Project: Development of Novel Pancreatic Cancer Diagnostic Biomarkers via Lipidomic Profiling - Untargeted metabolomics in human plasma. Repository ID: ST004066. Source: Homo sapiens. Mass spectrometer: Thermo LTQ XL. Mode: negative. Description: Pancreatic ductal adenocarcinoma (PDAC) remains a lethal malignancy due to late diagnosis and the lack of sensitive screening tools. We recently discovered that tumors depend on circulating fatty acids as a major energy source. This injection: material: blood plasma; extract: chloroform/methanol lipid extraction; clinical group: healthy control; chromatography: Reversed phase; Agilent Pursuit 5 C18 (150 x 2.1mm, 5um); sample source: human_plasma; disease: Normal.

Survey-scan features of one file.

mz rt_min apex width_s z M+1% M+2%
306.9 12.94 2.6e4 10 - - -
694.6 12.95 8.8e4 15 1 53 -
684.6 12.95 7.6e4 16 1 50 -
711.6 12.95 3.2e4 11 - - -
306.9 13.09 2.4e4 8 - - -
147.0 13.16 2.4e4 20 - - -
145.1 13.92 2.6e4 62 - - -
119.9 13.94 2.3e4 7 - - -
201.1 13.99 2.6e4 107 - - -
119.9 14.18 2.6e4 17 - - -
145.1 14.29 2.1e4 12 - - -
145.1 14.49 2.5e4 11 - - -
139.0 14.97 2.9e4 69 - - -
145.1 14.98 2.6e4 10 - - -
119.9 15.17 3.1e4 79 - - -
145.1 15.31 2.1e4 8 - - -
295.0 15.34 2.3e4 19 - - -
201.1 15.66 2.3e4 11 - - -
139.0 15.77 2.7e4 18 - - -
384.9 16.20 2.6e4 20 - - -
187.1 16.22 3.5e4 240 - - -
145.1 16.49 2.5e4 20 - - -
201.1 16.73 2.9e4 71 - - -
119.9 17.06 8.3e4 24 - - -
62.0 17.06 4.7e4 18 - - -
139.0 17.06 4.2e4 34 - - -
147.0 17.08 2.0e5 20 - - -
130.9 17.08 3.0e4 8 - - -
105.0 17.32 6.5e4 50 - - -
238.9 17.36 1.1e5 29 - - -
306.9 17.36 7.0e4 25 - - -
170.9 17.36 6.3e4 34 - - -
249.0 17.40 3.4e5 13 - - -
316.9 17.40 1.7e5 11 - - -
384.9 17.40 5.7e4 11 - - -
362.9 17.42 9.0e4 9 - - -
295.0 17.43 1.4e5 11 - - -
378.9 17.43 7.7e4 6 - - -
227.0 17.49 3.8e5 11 - - -
216.9 17.49 1.2e5 9 - - -
